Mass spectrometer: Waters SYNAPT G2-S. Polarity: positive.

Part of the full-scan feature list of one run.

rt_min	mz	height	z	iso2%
13.64	115.323	3.7e2	-	-
13.64	182.708	3.0e2	-	-
13.67	115.796	5.2e2	-	-
13.67	182.988	2.6e2	-	-
13.67	745.271	2.3e2	-	-
13.69	115.401	2.5e2	-	-
13.71	659.223	3.2e2	-	-
13.71	112.051	3.1e2	-	-
13.71	115.808	2.8e2	-	-
13.74	557.217	4.5e2	-	-
13.74	359.122	3.4e2	-	-
13.74	724.328	3.0e2	-	-
13.75	240.232	2.9e2	-	-
13.75	313.138	2.8e2	-	-
13.75	182.734	2.5e2	-	-
13.77	213.071	3.4e2	-	-
13.77	300.112	2.7e2	-	-
13.77	164.091	2.0e2	-	-
13.77	337.139	1.7e2	-	-
13.79	281.045	3.7e2	-	-
13.79	316.085	3.1e2	-	-
13.79	254.101	2.8e2	-	-
13.79	138.054	2.6e2	-	-
13.79	446.137	2.0e2	-	-
13.79	557.210	1.7e2	-	-
13.81	111.091	2.8e2	-	-
13.81	745.262	2.7e2	-	-
13.81	613.179	2.7e2	-	-
13.81	149.024	1.9e2	-	-
13.82	836.225	5.0e2	-	-
13.82	375.096	4.9e2	-	-
13.82	241.271	3.9e2	-	-
13.82	724.338	1.8e2	-	-
13.84	228.089	3.9e2	-	-
13.84	240.230	3.6e2	-	-
13.84	152.057	3.3e2	-	-
13.84	810.375	3.1e2	-	-
13.84	729.287	2.7e2	-	-
13.84	158.950	2.2e2	-	-
13.86	126.055	4.4e2	-	-
13.86	230.246	3.7e2	-	-
13.86	275.104	2.4e2	-	-
13.86	366.407	2.1e2	-	-
13.86	118.086	1.9e2	-	-
13.86	317.080	1.8e2	-	-
13.87	705.125	2.7e2	-	-
13.87	294.173	2.1e2	-	-
13.89	487.149	3.7e2	-	-
13.89	643.252	3.4e2	-	-
13.91	429.085	3.4e2	-	-
13.91	764.636	2.9e2	-	-
13.91	348.323	2.7e2	-	-
13.93	799.243	4.4e2	-	-
13.93	764.219	3.1e2	-	-
13.93	281.090	2.0e2	-	-
13.93	402.405	1.9e2	-	-
13.93	255.130	1.7e2	-	-
13.94	801.245	3.7e2	1	38
13.94	537.161	2.6e2	-	-
13.94	363.163	2.0e2	-	-
13.96	779.148	4.3e2	-	-
13.96	800.245	3.8e2	-	-
13.96	460.476	3.3e2	-	-
13.96	417.033	3.0e2	-	-
13.96	196.878	2.7e2	-	-
13.96	316.088	2.0e2	-	-
13.98	781.146	4.4e2	-	-
13.98	800.236	2.6e2	-	-
13.98	394.438	2.1e2	-	-
13.98	170.127	1.8e2	-	-
14.01	780.148	3.7e2	-	-
14.01	194.153	3.6e2	-	-
14.01	359.125	3.2e2	-	-
14.01	530.525	3.1e2	1	-
14.02	266.996	4.1e2	-	-
14.02	389.394	2.8e2	-	-
14.02	168.047	2.4e2	-	-
14.02	346.308	1.8e2	-	-
14.04	268.975	2.6e2	-	-
14.06	327.965	2.0e2	-	-
14.06	638.307	1.7e2	-	-
14.07	342.014	4.7e2	-	-
14.07	156.065	3.4e2	-	-
14.07	839.229	2.3e2	-	-
14.07	402.409	2.0e2	-	-
14.07	530.518	1.8e2	-	-
14.09	503.106	3.7e2	-	-
14.09	401.123	3.3e2	-	-
14.09	402.096	2.3e2	-	-
14.09	286.988	1.9e2	-	-
14.13	422.473	5.1e2	1	-
14.13	417.036	3.1e2	-	-
14.13	801.231	2.0e2	-	-
14.14	571.603	2.4e2	-	-
14.14	614.175	2.1e2	-	-
14.14	376.356	2.0e2	-	-
14.14	242.281	2.0e2	-	-
14.16	366.406	1.9e2	-	-
14.18	240.232	1.8e2	-	-
14.19	281.088	2.2e2	-	-
14.19	191.055	1.7e2	-	-
14.21	542.564	5.0e2	-	-
14.21	780.710	2.1e2	-	-
14.25	368.424	3.0e2	-	-
14.25	343.991	2.1e2	-	-
14.25	841.656	2.1e2	-	-
14.25	265.019	1.8e2	-	-
14.27	422.469	4.3e2	-	-
14.27	822.748	3.7e2	-	-
14.27	543.566	3.1e2	-	-
14.27	209.010	3.1e2	-	-
14.27	431.084	2.2e2	-	-
14.27	371.064	2.0e2	-	-
14.27	825.688	1.8e2	-	-
14.29	688.203	5.3e2	-	-
14.29	489.052	3.3e2	-	-
14.29	806.727	2.2e2	-	-
14.29	816.657	2.2e2	-	-
14.29	212.850	1.9e2	-	-
14.31	430.086	4.0e2	-	-
14.31	343.013	3.9e2	-	-
14.31	792.701	2.9e2	1	-
14.31	280.095	2.5e2	-	-
14.31	801.628	2.5e2	-	-
14.31	787.613	2.3e2	-	-
14.31	813.629	2.2e2	-	-
14.31	191.000	1.9e2	-	-
14.33	691.595	3.4e2	-	-
14.33	821.735	2.9e2	-	-
14.33	782.711	2.8e2	-	-
14.33	538.159	2.6e2	-	-
14.33	806.707	2.6e2	-	-
14.33	769.708	1.9e2	-	-
14.34	766.690	2.2e2	-	-
14.34	214.251	1.8e2	-	-
14.36	221.083	4.7e2	-	-
14.36	789.633	4.1e2	-	-
14.36	830.666	3.1e2	-	-
14.36	835.760	2.8e2	-	-
14.36	827.646	2.8e2	-	-
14.36	549.483	2.6e2	-	-
14.36	418.240	2.5e2	-	-
14.36	537.484	2.4e2	-	-
14.36	842.676	2.4e2	-	-
14.36	802.636	2.0e2	-	-
14.38	268.977	4.6e2	-	-
14.38	283.047	3.9e2	-	-
14.38	267.999	2.7e2	-	-
14.38	803.656	2.6e2	1	-
14.38	780.701	2.5e2	-	-
14.38	801.635	2.4e2	-	-
14.38	832.736	2.3e2	-	-
14.38	707.122	2.2e2	-	-
14.38	505.102	2.1e2	-	-
14.38	838.778	2.1e2	-	-
14.38	792.708	2.0e2	-	-
14.39	327.964	3.3e2	-	-
14.39	815.645	2.9e2	-	-
14.39	837.765	2.2e2	-	-
14.39	282.993	1.8e2	-	-
14.41	848.762	4.4e2	-	-
14.41	782.722	4.2e2	1	-
14.41	689.200	4.1e2	-	-
14.41	841.666	3.4e2	1	-
14.41	768.701	3.2e2	-	-
14.41	835.749	2.7e2	-	-
14.41	836.752	2.6e2	-	-
14.41	209.163	2.5e2	-	-
14.41	846.702	2.0e2	-	-
14.43	829.664	5.3e2	-	-
14.43	797.735	3.6e2	-	-
14.43	417.031	3.6e2	-	-
14.43	846.744	3.0e2	-	-
14.43	551.500	2.8e2	-	-
14.43	659.477	2.3e2	-	-
14.43	371.099	2.2e2	-	-
14.43	637.299	2.1e2	-	-
14.43	815.657	2.1e2	-	-
14.43	827.705	2.0e2	-	-
14.43	196.877	1.8e2	-	-
14.45	416.035	5.2e2	-	-
14.45	820.739	4.2e2	-	-
14.45	400.982	3.8e2	-	-
14.45	846.752	3.6e2	-	-
14.45	818.670	2.9e2	-	-
14.45	223.062	2.6e2	-	-
14.45	402.405	2.4e2	-	-
14.45	832.729	1.9e2	-	-
14.46	843.674	4.7e2	-	-
14.46	763.204	4.4e2	-	-
14.46	849.767	3.9e2	-	-
14.46	666.579	3.0e2	-	-
14.46	297.045	2.8e2	-	-
14.46	845.702	2.5e2	-	-
14.46	208.032	2.4e2	-	-
14.46	182.189	2.2e2	-	-
14.46	781.705	2.0e2	-	-
14.46	475.002	1.8e2	-	-
14.48	834.747	4.5e2	-	-
14.48	794.719	4.5e2	1	-
14.48	838.784	3.4e2	-	-
14.48	811.747	3.2e2	1	-
14.48	849.777	2.6e2	-	-
14.48	668.612	2.6e2	-	-
14.48	315.084	1.9e2	-	-
14.50	831.677	4.7e2	-	-
14.50	324.985	4.4e2	-	-
14.50	149.024	2.8e2	-	-
14.50	291.992	2.4e2	-	-
14.50	651.559	2.1e2	-	-
14.50	494.558	2.0e2	-	-
14.50	230.138	1.9e2	-	-
14.50	439.177	1.7e2	-	-
14.51	519.134	3.3e2	-	-
14.51	829.657	3.2e2	-	-
14.51	817.671	2.8e2	-	-
14.51	523.469	2.6e2	-	-
14.51	844.676	2.5e2	-	-
14.51	417.037	2.4e2	-	-
14.51	248.058	2.3e2	-	-
14.51	214.252	2.2e2	-	-
14.51	394.437	2.0e2	-	-
14.54	848.772	5.2e2	-	-
14.54	836.777	3.2e2	-	-
14.54	460.473	2.7e2	-	-
14.54	837.762	2.6e2	-	-
14.54	838.769	2.5e2	-	-
14.54	823.760	2.5e2	-	-
14.54	803.645	2.5e2	-	-
14.54	524.600	2.0e2	-	-
14.56	504.105	3.1e2	-	-
14.56	281.090	2.6e2	-	-
14.56	637.467	2.0e2	-	-
14.58	241.271	4.5e2	-	-
14.58	326.379	4.5e2	-	-
14.58	809.740	3.1e2	-	-
14.58	637.304	2.8e2	-	-
14.58	539.167	2.0e2	-	-
14.58	802.245	1.8e2	-	-
14.59	530.523	3.2e2	-	-
14.59	844.689	2.3e2	-	-
14.59	306.308	2.2e2	-	-
14.59	494.565	1.7e2	-	-
14.59	139.122	1.7e2	-	-
14.61	357.012	3.2e2	-	-
14.61	431.085	2.1e2	-	-
14.61	808.721	2.1e2	-	-
14.61	710.205	1.8e2	-	-
14.61	328.962	1.7e2	-	-
14.63	614.168	5.2e2	-	-
14.63	780.148	5.1e2	-	-
14.63	781.137	3.3e2	-	-
14.63	836.755	2.2e2	-	-
14.63	548.608	1.7e2	-	-
14.63	209.164	1.7e2	-	-
14.65	846.705	2.6e2	-	-
14.65	395.165	1.9e2	-	-
14.65	199.181	1.9e2	-	-
14.65	696.648	1.8e2	-	-
14.65	845.676	1.8e2	-	-
14.65	125.070	1.8e2	-	-
14.66	665.578	4.3e2	-	-
14.66	763.227	3.2e2	-	-
14.66	831.682	3.1e2	-	-
14.66	836.774	3.1e2	-	-
14.66	817.652	2.0e2	-	-
14.68	424.201	3.2e2	-	-
14.68	845.703	2.9e2	-	-
14.68	376.355	2.4e2	-	-
14.68	829.724	1.8e2	-	-
14.68	429.238	1.8e2	-	-
14.68	529.515	1.7e2	-	-
14.70	689.195	5.0e2	-	-
14.70	516.540	3.9e2	-	-
14.70	242.284	3.3e2	-	-
14.70	707.128	3.0e2	1	-
14.71	801.252	3.4e2	-	-
14.71	528.514	2.8e2	-	-
14.71	848.771	2.7e2	-	-
14.71	800.251	2.6e2	-	-
14.71	536.611	1.9e2	-	-
14.73	342.017	5.2e2	-	-
14.73	282.047	3.2e2	-	-
14.73	327.381	2.4e2	-	-
14.73	348.325	1.7e2	-	-
14.75	843.685	2.3e2	-	-
14.75	659.472	2.0e2	2	-
14.77	312.361	2.7e2	-	-
14.77	681.491	1.7e2	-	-
14.78	403.410	2.2e2	-	-
14.78	343.019	1.9e2	-	-
14.81	392.241	2.3e2	-	-
14.81	440.174	2.1e2	-	-
14.81	540.161	1.8e2	-	-
14.83	615.172	2.6e2	-	-
14.83	431.089	2.4e2	-	-
14.83	504.109	2.3e2	-	-
14.83	520.136	1.8e2	-	-
14.83	637.969	1.7e2	-	-
14.85	665.584	4.3e2	1	-
14.85	345.153	3.0e2	-	-
14.86	400.982	4.1e2	-	-
14.86	268.978	3.2e2	-	-
14.86	490.052	2.6e2	-	-
14.86	280.095	2.5e2	-	-
14.86	836.765	2.3e2	-	-
14.86	240.231	2.3e2	-	-
14.86	332.964	1.8e2	-	-
14.88	242.283	2.3e2	-	-
14.88	332.354	2.1e2	-	-
14.88	187.125	1.7e2	-	-
14.90	389.395	4.2e2	-	-
14.90	343.014	2.5e2	-	-
14.90	706.137	2.4e2	-	-
14.90	136.061	2.3e2	-	-
14.90	371.063	2.2e2	-	-
14.90	570.457	1.9e2	-	-
14.90	214.253	1.9e2	-	-
14.90	843.675	1.7e2	-	-
14.91	488.503	3.3e2	-	-
14.91	802.244	2.0e2	-	-
14.93	226.107	3.7e2	-	-
14.93	482.402	2.0e2	-	-
14.93	704.003	2.0e2	-	-
14.95	763.221	4.2e2	-	-
14.95	578.656	3.4e2	-	-
14.95	391.211	1.9e2	-	-
14.95	389.093	1.8e2	-	-
14.97	556.439	2.4e2	-	-
14.97	505.105	1.9e2	-	-
14.97	346.346	1.8e2	-	-
14.97	512.409	1.7e2	-	-
14.98	570.601	4.0e2	-	-
14.98	226.180	3.7e2	-	-
15.00	689.204	3.1e2	-	-
15.00	181.134	2.3e2	-	-
15.00	187.125	2.0e2	-	-
15.02	401.219	3.5e2	-	-
15.02	504.103	3.2e2	-	-
15.02	689.187	3.1e2	-	-
15.02	593.440	1.9e2	-	-
15.03	267.000	3.2e2	-	-
15.03	764.214	2.9e2	-	-
15.05	706.129	4.5e2	-	-
15.05	500.477	3.7e2	-	-
15.05	348.325	2.8e2	-	-
15.05	327.965	1.8e2	-	-
15.08	615.452	2.7e2	-	-
15.08	691.596	2.1e2	-	-
15.10	528.510	5.3e2	-	-
15.10	522.598	4.6e2	-	-
15.10	209.166	3.6e2	-	-
15.10	637.304	3.5e2	-	-
15.10	637.463	2.7e2	-	-
15.10	408.359	2.6e2	-	-
15.10	523.595	2.6e2	-	-
15.10	283.046	2.3e2	-	-
15.10	659.477	2.1e2	-	-
15.10	286.310	2.1e2	-	-
15.10	579.660	2.0e2	-	-
15.10	156.065	2.0e2	-	-
15.10	315.084	1.8e2	-	-
15.11	194.154	5.3e2	-	-
15.11	681.992	2.5e2	-	-
15.13	665.583	3.9e2	1	-
15.15	270.315	2.7e2	-	-
15.15	423.474	2.3e2	-	-
15.15	339.369	2.0e2	-	-
15.15	540.160	1.8e2	-	-
15.17	195.156	2.1e2	-	-
15.17	431.083	1.8e2	-	-
15.18	230.138	3.4e2	-	-
15.18	707.124	3.3e2	-	-
15.18	505.103	3.0e2	-	-
15.18	265.115	2.0e2	-	-
15.18	395.166	1.7e2	-	-
15.20	132.102	2.4e2	-	-
15.20	173.078	1.9e2	-	-
15.20	332.965	1.9e2	-	-
15.20	192.138	1.8e2	-	-
15.22	209.172	3.4e2	-	-
15.22	488.511	3.2e2	-	-
15.22	275.104	3.0e2	-	-
15.22	199.181	2.2e2	-	-
15.22	340.375	2.2e2	-	-
15.22	505.109	2.1e2	-	-
15.22	475.466	1.8e2	-	-
15.22	363.310	1.8e2	-	-
15.23	346.345	2.7e2	-	-
15.23	402.096	2.6e2	-	-
15.23	782.136	2.6e2	-	-
15.23	529.513	2.2e2	-	-
15.23	125.071	1.8e2	-	-
15.25	339.373	4.5e2	-	-
15.25	306.305	4.1e2	-	-
15.25	310.200	4.1e2	-	-
15.25	335.343	3.3e2	-	-
15.25	505.102	2.9e2	-	-
15.27	342.016	4.5e2	-	-
15.27	504.107	3.8e2	-	-
